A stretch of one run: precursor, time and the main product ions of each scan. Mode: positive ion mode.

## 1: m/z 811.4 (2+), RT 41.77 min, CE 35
666.2 (3396), 667.1 (933), 680.1 (9297), 681.0 (2319), 722.7 (3035),
727.7 (1055), 728.7 (700), 736.4 (10000), 737.0 (9873), 737.6 (3064),
788.1 (3091), 789.1 (922), 793.4 (1335), 794.2 (859), 994.5 (948),
995.6 (717), 1065.5 (1719), 1066.6 (1191), 1164.6 (3196), 1165.6 (2446),
1221.6 (1444), 1222.6 (1120)

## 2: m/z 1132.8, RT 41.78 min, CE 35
665.5 (326), 1043.3 (419), 1101.5 (10000), 1102.4 (393)

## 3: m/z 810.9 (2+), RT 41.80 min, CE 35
665.9 (778), 666.5 (688), 679.9 (3652), 680.6 (3484), 681.5 (432),
722.4 (1299), 723.1 (930), 727.8 (564), 736.6 (10000), 737.6 (2505),
788.2 (1448), 789.1 (469), 793.2 (797), 794.1 (331), 994.6 (421),
1065.7 (844), 1066.5 (599), 1164.6 (1583), 1165.7 (1287), 1166.7 (334),
1221.7 (914), 1222.7 (704)

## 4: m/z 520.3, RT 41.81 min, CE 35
184.1 (10000), 185.2 (403), 502.4 (8618), 503.5 (2003)

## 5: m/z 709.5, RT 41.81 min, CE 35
317.4 (404), 595.5 (3882), 596.5 (2537), 597.5 (10000), 598.5 (2068),
611.5 (246)

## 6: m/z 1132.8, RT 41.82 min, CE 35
1043.4 (499), 1101.5 (10000), 1102.5 (250)

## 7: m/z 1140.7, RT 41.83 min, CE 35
1010.6 (407), 1011.7 (323), 1053.6 (511), 1054.8 (356), 1081.7 (10000),
1082.7 (5498), 1083.7 (1877), 1084.7 (507), 1111.8 (258), 1112.7 (231),
1121.7 (3792), 1122.7 (1770), 1123.7 (1198), 1124.8 (255)

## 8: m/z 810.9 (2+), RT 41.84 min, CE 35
308.2 (508), 666.0 (2849), 667.0 (623), 680.1 (9463), 681.1 (1932),
722.5 (2180), 723.4 (1577), 727.8 (576), 728.5 (464), 736.4 (8735),
737.1 (10000), 738.1 (479), 788.2 (2817), 793.3 (911), 794.0 (814),
1065.6 (1375), 1066.5 (774), 1164.6 (3203), 1165.7 (2047), 1166.7 (551),
1221.6 (1819), 1222.7 (655)

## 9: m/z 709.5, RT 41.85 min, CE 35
317.1 (464), 595.5 (3884), 596.5 (3225), 597.5 (10000), 598.5 (2313),
611.5 (275)

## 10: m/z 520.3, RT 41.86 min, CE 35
184.1 (10000), 185.1 (403), 502.5 (8462), 503.5 (2367)

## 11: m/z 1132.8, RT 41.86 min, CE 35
665.4 (254), 1043.6 (767), 1101.5 (10000), 1102.3 (433), 1103.0 (213)

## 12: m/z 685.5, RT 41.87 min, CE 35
317.3 (969), 545.5 (298), 571.5 (867), 572.5 (3293), 573.5 (10000),
574.6 (683), 666.7 (707), 667.6 (281), 668.5 (344)

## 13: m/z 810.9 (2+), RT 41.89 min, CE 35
666.1 (2452), 667.1 (651), 680.1 (9531), 681.1 (1808), 722.7 (2152),
723.6 (529), 727.8 (1197), 736.4 (10000), 737.1 (7720), 738.0 (1277),
787.9 (1799), 788.5 (1796), 793.2 (1676), 794.0 (578), 994.4 (754),
1065.6 (1228), 1066.5 (628), 1164.7 (2378), 1165.7 (1595), 1166.8 (493),
1221.6 (1421), 1222.7 (1193)

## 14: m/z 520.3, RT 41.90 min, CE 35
184.1 (9673), 185.1 (545), 502.4 (10000), 503.4 (2524)

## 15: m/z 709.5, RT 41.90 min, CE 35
317.3 (470), 541.2 (250), 579.5 (202), 595.5 (3479), 596.7 (3738),
597.5 (10000), 598.6 (2212), 611.5 (303)

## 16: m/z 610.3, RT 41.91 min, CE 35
195.2 (1637), 236.2 (802), 336.4 (378), 348.3 (257), 365.3 (1356),
366.4 (431), 368.3 (1317), 381.4 (240), 395.2 (359), 397.3 (10000),
398.3 (2529), 399.4 (297), 413.3 (245), 434.2 (439), 436.3 (1302),
448.3 (9990), 449.3 (2795), 450.3 (373), 577.3 (2651), 578.3 (651),
591.2 (272), 592.2 (324)

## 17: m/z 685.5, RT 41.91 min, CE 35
317.4 (949), 545.5 (290), 571.7 (977), 572.7 (4355), 573.6 (10000),
574.5 (339), 666.1 (449), 668.3 (259)

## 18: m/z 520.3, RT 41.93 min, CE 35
184.1 (7266), 185.2 (351), 502.4 (10000), 503.4 (2998)

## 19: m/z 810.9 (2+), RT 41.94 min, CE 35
308.3 (310), 665.9 (817), 666.6 (1201), 680.1 (7114), 681.2 (1311),
722.7 (1718), 723.6 (342), 727.7 (685), 736.6 (10000), 737.6 (1497),
788.1 (1736), 792.9 (387), 793.6 (732), 994.6 (538), 1065.5 (1001),
1066.6 (443), 1164.6 (2238), 1165.6 (1262), 1166.7 (357), 1221.5 (1088),
1222.5 (632), 1223.6 (355)

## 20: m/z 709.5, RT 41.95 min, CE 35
317.3 (491), 595.5 (4343), 596.7 (3875), 597.6 (10000), 598.6 (1992),
611.5 (357), 691.5 (229)

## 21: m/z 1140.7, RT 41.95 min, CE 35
879.6 (216), 1010.6 (429), 1011.7 (251), 1053.7 (325), 1054.8 (286),
1081.7 (10000), 1082.7 (6353), 1083.7 (1725), 1084.8 (547), 1121.7 (3884),
1122.7 (1840), 1123.7 (811), 1124.7 (239)

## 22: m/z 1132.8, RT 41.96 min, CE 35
665.5 (304), 1043.5 (524), 1083.6 (206), 1101.5 (10000), 1102.5 (519)

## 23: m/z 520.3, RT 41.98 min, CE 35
184.1 (5898), 502.4 (10000), 503.4 (2441)

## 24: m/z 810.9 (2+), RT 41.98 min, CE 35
308.3 (619), 666.1 (3208), 667.1 (707), 680.0 (9800), 681.1 (2263),
722.5 (1705), 723.2 (1328), 727.8 (1172), 736.4 (8755), 737.1 (10000),
737.9 (622), 787.9 (2064), 788.5 (1869), 793.5 (1757), 994.6 (836),
1065.5 (1449), 1066.5 (641), 1164.7 (2922), 1165.6 (2190), 1166.5 (482),
1221.7 (1387), 1222.7 (942)

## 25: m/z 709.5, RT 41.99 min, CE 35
317.4 (244), 595.5 (3777), 596.5 (3298), 597.5 (10000), 598.6 (2031),
611.3 (530)

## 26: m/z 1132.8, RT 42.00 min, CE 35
665.3 (431), 1043.5 (403), 1100.8 (326), 1101.5 (10000), 1102.5 (479)

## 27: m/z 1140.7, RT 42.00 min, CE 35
879.6 (334), 914.7 (319), 915.6 (220), 1010.7 (352), 1011.6 (274),
1053.5 (445), 1054.6 (293), 1081.6 (10000), 1082.7 (5596), 1083.7 (2480),
1084.7 (763), 1111.7 (324), 1112.9 (206), 1121.7 (4832), 1122.7 (3020),
1123.7 (880), 1124.8 (426)

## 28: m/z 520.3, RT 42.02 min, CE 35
184.2 (5112), 502.4 (10000), 503.5 (2488)

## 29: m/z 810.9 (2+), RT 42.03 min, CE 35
666.2 (1887), 679.9 (3977), 680.5 (3738), 681.6 (380), 722.7 (1440),
723.7 (334), 727.7 (823), 728.6 (493), 736.0 (377), 736.7 (10000),
737.6 (1636), 788.0 (770), 788.7 (1129), 793.5 (1426), 994.5 (406),
1065.5 (797), 1066.5 (543), 1164.6 (1956), 1165.6 (1199), 1166.6 (361),
1221.8 (1133), 1222.7 (647)

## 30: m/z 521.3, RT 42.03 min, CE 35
184.2 (4797), 185.1 (378), 502.4 (10000), 503.4 (2401), 504.4 (416)

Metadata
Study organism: Glycine max
Acquired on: LTQ-FT (Thermo Fisher Scientific)
Sample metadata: cultivar: Koitozairai; organism: Glycine max; tissue: green seed
Dataset: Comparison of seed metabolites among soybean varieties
